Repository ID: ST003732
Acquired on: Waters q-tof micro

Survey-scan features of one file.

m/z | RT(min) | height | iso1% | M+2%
765.538 | 4.70 | 1.7e3 | - | -
582.511 | 4.70 | 1.5e3 | - | -
338.341 | 4.70 | 1.4e3 | - | -
779.578 | 4.71 | 6.7e3 | - | -
839.563 | 4.71 | 5.1e3 | - | -
579.536 | 4.71 | 4.4e3 | - | -
789.560 | 4.71 | 4.3e3 | - | -
807.563 | 4.71 | 2.6e3 | - | -
802.566 | 4.71 | 2.6e3 | 69 | -
842.610 | 4.71 | 2.4e3 | - | -
837.537 | 4.71 | 2.2e3 | - | -
664.458 | 4.71 | 1.1e4 | 30 | 6
798.531 | 4.71 | 4.2e3 | - | -
816.580 | 4.71 | 3.2e3 | - | -
889.582 | 4.71 | 2.4e3 | - | -
803.561 | 4.71 | 1.7e3 | - | -
808.617 | 4.71 | 7.0e3 | - | -
848.621 | 4.71 | 4.1e3 | 47 | -
733.591 | 4.71 | 2.5e3 | - | -
149.024 | 4.71 | 1.8e3 | - | -
891.597 | 4.72 | 2.8e3 | - | -
721.507 | 4.72 | 1.8e3 | - | -
722.517 | 4.72 | 1.6e3 | - | -
812.533 | 4.72 | 1.6e3 | - | -
716.553 | 4.72 | 8.3e3 | 50 | -
846.637 | 4.72 | 7.4e3 | 60 | -
774.537 | 4.72 | 6.8e3 | 48 | -
632.571 | 4.72 | 3.3e3 | - | -
809.573 | 4.72 | 3.2e3 | - | -
708.513 | 4.72 | 2.8e3 | - | -
850.555 | 4.72 | 2.1e3 | 65 | -
799.534 | 4.72 | 1.8e3 | - | -
840.574 | 4.72 | 1.0e4 | 50 | 25
806.592 | 4.72 | 7.7e3 | - | -
808.624 | 4.72 | 5.7e3 | - | -
887.565 | 4.72 | 4.5e3 | - | -
883.602 | 4.72 | 4.1e3 | 63 | -
611.539 | 4.72 | 3.9e3 | 50 | -
585.523 | 4.72 | 3.4e3 | 38 | -
920.621 | 4.72 | 2.0e3 | 58 | -
